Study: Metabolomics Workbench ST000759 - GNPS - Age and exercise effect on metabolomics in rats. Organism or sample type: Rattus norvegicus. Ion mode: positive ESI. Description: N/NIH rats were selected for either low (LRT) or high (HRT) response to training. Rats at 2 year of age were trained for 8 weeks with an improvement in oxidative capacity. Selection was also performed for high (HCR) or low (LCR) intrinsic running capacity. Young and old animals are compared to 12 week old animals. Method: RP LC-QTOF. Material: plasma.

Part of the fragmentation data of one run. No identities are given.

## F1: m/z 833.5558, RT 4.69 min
m/e: 133.0857,177.1108,309.2794,310.2834,414.2688,415.2643,573.4860,774.5208,815.5924,825.0372,829.0399,829.2953,829.5417,833.5518
rel. int.: 5,3,37,11,3,3,2,3,2,3,5,8,6,100

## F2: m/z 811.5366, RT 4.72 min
m/e: 133.0846,177.1102,184.0712,185.0766,309.2791,310.2823,635.4575,802.7709,803.2717,807.0297,807.2768,807.5344,808.6955,811.5410
rel. int.: 9,5,24,5,71,21,4,5,5,18,17,8,5,100

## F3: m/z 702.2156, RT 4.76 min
m/e: 207.0324,223.0630,266.9984,281.0501,297.0824,341.0179,355.0707,371.1012,429.0881,445.1190,519.1388,667.1773,685.1868,702.2145
rel. int.: 4,14,11,16,9,26,58,56,43,40,4,12,3,100

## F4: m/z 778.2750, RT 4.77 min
m/e: 133.0850,184.0777,221.1357,309.2790,310.2844,479.1923,483.3550,503.3140,772.5097,773.7611,774.0095,774.2615,775.7804,778.2652
rel. int.: 13,8,6,99,18,9,8,11,9,23,41,27,5,100

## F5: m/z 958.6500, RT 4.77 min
m/e: 133.0885,177.1127,309.2776,310.2843,327.2112,371.2192,503.3076,896.7823,947.2858,947.6237,952.6330,952.9639,953.2948,958.6373
rel. int.: 3,3,19,7,3,3,2,3,5,4,2,15,7,100

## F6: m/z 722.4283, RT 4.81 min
m/e: 102.1288,184.0791,282.2834,291.2333,307.2623,309.2808,313.1325,314.1586,460.9518,579.3511,607.5749,662.2098,705.4799,722.4269
rel. int.: 11,3,8,2,6,3,6,3,6,2,3,3,5,100

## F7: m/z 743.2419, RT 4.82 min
m/e: 59.0616,283.2825,309.2793,353.1878,353.2249,413.2660,560.5059,623.3015,639.1773,672.5139,681.0950,683.1115,683.3217,743.2415
rel. int.: 6,1,4,4,2,4,2,1,1,2,3,2,3,100

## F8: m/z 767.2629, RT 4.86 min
m/e: 133.0849,177.1111,265.2563,309.2789,310.2796,327.1995,371.2261,652.4174,705.2546,758.7470,762.7542,763.0018,763.2570,767.2605
rel. int.: 11,10,6,100,13,5,5,4,6,7,11,17,18,84

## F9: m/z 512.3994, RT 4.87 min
m/e: 125.0594,133.0846,327.2031,335.3276,373.3457,375.3270,379.3568,391.3571,407.3523,417.3352,421.3655,435.3466,449.3641,495.3759
rel. int.: 17,17,100,20,14,36,16,39,74,27,19,93,29,50

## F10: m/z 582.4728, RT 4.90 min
m/e: 88.1114,192.0934,280.2481,299.2485,309.1567,541.3882,564.4096,564.4315,565.4127,565.5771,582.4758
rel. int.: 34,3,5,3,2,2,2,4,2,2,100

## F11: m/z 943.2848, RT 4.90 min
m/e: 89.0598,133.0825,177.1093,265.2485,307.2593,309.2792,310.2827,419.2336,441.3663,881.1807,931.9419,937.6158,937.9425,943.2916
rel. int.: 2,3,2,2,3,36,7,2,2,4,5,18,8,100

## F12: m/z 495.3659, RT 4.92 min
m/e: 102.1302,153.0521,301.1432,413.2663,419.3492,495.3622
rel. int.: 8,6,5,100,30,52

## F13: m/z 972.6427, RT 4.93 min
m/e: 133.0866,177.1094,309.2784,310.2870,353.2985,371.2295,463.2566,635.4712,961.2972,966.9617,966.9926,967.2958,969.8627,972.6450
rel. int.: 4,2,35,4,3,3,4,3,3,17,4,13,5,100

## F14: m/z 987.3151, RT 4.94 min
m/e: 133.0829,177.1099,309.2788,310.2866,371.2249,463.2616,507.2617,679.5052,956.5681,975.9690,976.3027,981.6390,981.9745,987.3152
rel. int.: 4,3,43,3,2,3,3,2,2,2,6,18,19,100

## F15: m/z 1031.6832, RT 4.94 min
m/e: 133.0860,309.1896,309.2773,310.2825,327.1881,608.3844,653.4985,969.9275,1020.6566,1025.6443,1025.9977,1026.3259,1026.3542,1031.6772
rel. int.: 2,2,19,4,2,3,2,4,2,2,19,6,2,100

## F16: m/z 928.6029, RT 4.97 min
m/e: 133.0863,259.1689,283.1783,309.2797,310.2801,344.2308,487.3236,591.4337,866.4897,911.5727,917.2715,917.6140,922.9421,923.2689
rel. int.: 8,10,7,100,12,5,7,5,7,20,9,6,52,35

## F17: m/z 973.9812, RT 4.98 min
m/e: 133.0855,177.1121,309.2788,310.2805,327.2007,371.2239,415.2560,432.2805,608.4694,652.4965,696.5163,968.3059,968.6362,973.9854
rel. int.: 5,3,31,5,3,4,3,3,3,5,3,13,8,100

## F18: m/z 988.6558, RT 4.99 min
m/e: 133.0849,177.1093,309.2797,310.2824,327.1991,415.2502,432.2863,696.5321,740.5519,784.5773,982.9897,983.2986,983.3404,988.6593
rel. int.: 3,2,21,6,2,3,3,3,4,2,9,4,3,100

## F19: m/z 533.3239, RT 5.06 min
m/e: 100.1125,133.0896,143.0800,143.1177,143.1568,165.0920,231.0106,249.0240,413.2575,450.3071,473.2675,473.3024,516.3599,533.3285
rel. int.: 1,2,1,15,2,2,3,3,5,1,5,1,5,100

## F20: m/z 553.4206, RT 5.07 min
m/e: 59.0632,88.1119,163.1184,369.3484,372.1052,466.3821,493.2337,493.2513,493.3664,500.4586,518.4574,535.3210,551.7346,553.4230
rel. int.: 27,6,5,13,4,4,6,12,17,11,11,3,2,100

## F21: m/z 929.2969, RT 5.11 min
m/e: 133.0854,177.1089,239.1472,309.2777,310.2811,353.3006,375.2039,419.2301,640.5029,652.5124,917.9458,923.6044,923.9344,929.2850
rel. int.: 5,2,2,28,14,2,2,3,2,3,4,23,6,100

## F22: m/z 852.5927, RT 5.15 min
m/e: 575.5046,835.5347
rel. int.: 100,16

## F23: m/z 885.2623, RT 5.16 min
m/e: 133.0892,283.1827,309.2808,310.2801,339.2797,371.2293,599.5059,621.4796,625.5168,707.3906,879.2561,879.5836,879.9153,885.2612
rel. int.: 5,4,47,17,4,7,7,3,68,3,8,13,11,100

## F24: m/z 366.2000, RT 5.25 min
m/e: 88.1133,201.0447,279.0938,349.2956,349.3476,366.2000
rel. int.: 42,15,100,6,7,40

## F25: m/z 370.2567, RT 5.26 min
m/e: 88.1124,100.1148,118.9184,162.9464,208.1718,222.0215,262.2494,283.1700,325.3294,335.1975,353.2371,353.2981,361.2512,370.2570
rel. int.: 13,4,4,12,4,5,11,4,8,3,5,5,20,100

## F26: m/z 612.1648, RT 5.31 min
m/e: 207.0319,223.0635,266.9988,281.0517,297.0823,299.0606,355.0697,371.1014,373.0769,595.1348,612.1636
rel. int.: 15,28,8,91,55,8,89,9,8,26,100

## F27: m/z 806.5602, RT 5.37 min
m/e: 184.0729,185.0765,309.2791,414.2677,415.2714,416.2743,606.4107,660.4603,661.4673,690.4682,706.4558,724.5413,800.8738,806.5611
rel. int.: 13,1,3,1,1,1,1,1,12,1,1,1,1,100

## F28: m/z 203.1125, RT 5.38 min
m/e: 60.0472,82.9994,101.0090,101.9484,102.0930,102.1254,123.0768,143.0194,143.0562,203.1111
rel. int.: 6,100,60,30,6,5,11,15,91,29

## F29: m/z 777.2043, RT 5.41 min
m/e: 184.0718,281.0522,309.2776,355.0675,356.0720,371.1019,372.1004,429.0922,430.0846,446.1172,742.1892,771.5247,771.8603,777.2124
rel. int.: 9,5,32,10,7,11,8,4,5,5,8,6,6,100

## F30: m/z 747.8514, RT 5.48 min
m/e: 133.0890,177.1153,184.0728,309.2790,310.2826,327.2010,689.5568,740.5679,742.1755,742.5178,747.8535
rel. int.: 5,4,9,91,13,4,5,6,18,14,100
